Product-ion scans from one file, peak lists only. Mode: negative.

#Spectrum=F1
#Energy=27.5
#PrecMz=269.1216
269.1216 → 100
230.0250 → 6
198.0349 → 9
197.0271 → 29
184.0188 → 3
183.0114 → 9
79.9563 → 1

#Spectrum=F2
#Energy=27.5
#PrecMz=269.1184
269.1184 → 29
163.0754 → 8
147.0442 → 9
146.0682 → 4
145.0649 → 100
143.0493 → 17
134.0363 → 8

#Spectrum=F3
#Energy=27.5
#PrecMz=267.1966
267.1966 → 100
250.1900 → 2
249.1860 → 33
249.0917 → 4
223.2071 → 1
209.0451 → 2
195.1384 → 15
171.1018 → 15
121.0286 → 3
119.0494 → 1
101.0237 → 2
93.0336 → 3
85.0280 → 1
71.0125 → 5
70.0207 → 3
70.0166 → 4
59.0125 → 5
57.0332 → 2

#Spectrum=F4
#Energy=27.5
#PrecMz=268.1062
268.1060 → 100
250.0953 → 3
240.1111 → 15
239.1035 → 9
238.0962 → 4
222.0999 → 3
196.0847 → 6
135.0397 → 55
134.0685 → 3
134.0364 → 62
133.0653 → 2
132.0526 → 5
131.0499 → 6
123.0443 → 3

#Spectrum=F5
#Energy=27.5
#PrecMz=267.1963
267.1964 → 56
224.2100 → 6
223.2062 → 100
221.1908 → 5
71.0489 → 10
69.0332 → 7

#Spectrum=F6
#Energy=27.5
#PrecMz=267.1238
249.1493 → 8
237.0588 → 5
224.1370 → 6
223.1334 → 100

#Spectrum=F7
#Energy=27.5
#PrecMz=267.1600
267.1600 → 42
249.1486 → 6
224.1731 → 7
223.1698 → 100
205.1592 → 16

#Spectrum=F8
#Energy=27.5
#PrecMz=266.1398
266.1396 → 100
248.1279 → 4
223.1530 → 4
222.1494 → 65
204.1386 → 34

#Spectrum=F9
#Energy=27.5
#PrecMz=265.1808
265.1808 → 100
221.1907 → 3
195.1385 → 3
179.1069 → 3
167.1068 → 3
149.0959 → 1
111.0804 → 3
96.9590 → 1
85.0646 → 22
69.0332 → 1
59.0125 → 4
57.0332 → 6

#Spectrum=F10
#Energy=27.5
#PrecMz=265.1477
265.1477 → 73
96.9588 → 100

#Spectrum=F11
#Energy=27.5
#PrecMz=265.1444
265.1443 → 45
224.1369 → 7
223.1334 → 100
207.1022 → 8
179.1434 → 8
163.1122 → 6
125.0962 → 17
109.0648 → 10
97.0646 → 7
95.0490 → 49
59.0125 → 5
57.0332 → 13

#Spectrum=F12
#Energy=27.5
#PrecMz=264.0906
126.9946 → 100

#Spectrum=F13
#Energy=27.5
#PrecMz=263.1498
263.1504 → 100
245.1400 → 8
245.1174 → 3
235.1328 → 3
213.1125 → 9
201.1125 → 27
185.1175 → 4
175.0397 → 7
171.1019 → 18
161.0443 → 7
127.1123 → 3
113.0236 → 10
101.0232 → 29
99.0077 → 3
85.0283 → 17
83.0125 → 9
73.0282 → 12
72.9916 → 3
71.0126 → 34
59.0125 → 22
57.0332 → 3
55.0175 → 3

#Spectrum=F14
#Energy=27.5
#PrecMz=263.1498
263.1493 → 19
161.0447 → 19
159.0289 → 5
113.0232 → 35
101.0232 → 100
99.0077 → 14
95.0127 → 7
89.0231 → 4
87.0074 → 5
85.9997 → 5
85.0282 → 57
83.0125 → 21
73.0282 → 40
72.9919 → 9
71.0125 → 84
59.0125 → 64
57.0332 → 7
55.0176 → 13

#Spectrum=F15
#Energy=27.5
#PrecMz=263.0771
263.0742 → 7
68.0240 → 4
59.0125 → 100

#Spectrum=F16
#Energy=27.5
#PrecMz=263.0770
59.0125 → 100

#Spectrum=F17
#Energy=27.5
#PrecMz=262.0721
262.0717 → 39
218.0819 → 49
200.0712 → 10
174.0919 → 4
156.0808 → 7
147.0634 → 5
147.0443 → 22
146.0603 → 100
131.0498 → 7
115.0026 → 21
71.0126 → 13

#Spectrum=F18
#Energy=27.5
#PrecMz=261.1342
261.1342 → 20
187.0968 → 76
125.0961 → 100
123.0805 → 6
97.0646 → 12

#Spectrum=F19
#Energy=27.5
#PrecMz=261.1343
261.1341 → 28
188.1004 → 4
187.0968 → 86
125.0962 → 100
123.0805 → 5
97.0647 → 10

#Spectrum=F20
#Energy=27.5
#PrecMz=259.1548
227.1282 → 26
209.1177 → 100
181.1220 → 4
163.1119 → 6
83.0489 → 6

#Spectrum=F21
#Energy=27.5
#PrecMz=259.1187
231.1233 → 8
227.1281 → 17
213.1131 → 8
171.1015 → 8
169.1226 → 100
80.9639 → 49
78.9579 → 5
75.0075 → 5
59.0126 → 4

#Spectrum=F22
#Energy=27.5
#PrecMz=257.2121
257.2123 → 39
59.0125 → 100

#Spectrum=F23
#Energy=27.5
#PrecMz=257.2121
257.2122 → 100
212.2096 → 6
211.2061 → 71
209.1909 → 4

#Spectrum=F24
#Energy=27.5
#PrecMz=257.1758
257.1757 → 100
255.1600 → 2
253.3034 → 1
240.1689 → 1
239.1652 → 9
239.1286 → 1
221.1532 → 3
214.1525 → 1
213.1492 → 12
211.1339 → 1
195.1382 → 7
183.1386 → 9
171.1016 → 1
169.1593 → 1
167.1440 → 1
160.2002 → 1
125.0960 → 1
97.0651 → 1
85.0283 → 1
73.0282 → 5

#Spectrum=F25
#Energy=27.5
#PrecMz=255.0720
128.0338 → 82
127.0497 → 57
78.9579 → 63
75.0074 → 100

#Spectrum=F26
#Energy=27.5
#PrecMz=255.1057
255.1058 → 100
230.0250 → 9
198.0349 → 11
197.0271 → 38
183.0114 → 4

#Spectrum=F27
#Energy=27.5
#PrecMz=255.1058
255.1058 → 100
230.0249 → 5
198.0345 → 8
197.0270 → 44
183.0112 → 3

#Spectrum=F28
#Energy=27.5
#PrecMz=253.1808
253.1805 → 100
236.1738 → 5
235.1699 → 70
171.1018 → 60
59.0125 → 3

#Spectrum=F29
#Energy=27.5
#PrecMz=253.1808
253.1806 → 100
236.1733 → 3
235.1700 → 45
235.1326 → 2
195.1381 → 4
171.1020 → 34
71.0125 → 2
69.9150 → 5
59.0125 → 3

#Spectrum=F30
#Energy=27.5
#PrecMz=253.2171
253.2173 → 100
229.4152 → 13
183.4147 → 11
179.5943 → 13
98.2054 → 43
62.7247 → 11
60.3401 → 10
59.0126 → 17
58.4716 → 11
56.7114 → 12

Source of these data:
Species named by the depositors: Cucurbita moschata
Acquired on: Q Exactive
Data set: Reference metabolome of Cucurbita moschata, several tissues, redundant spectra removed
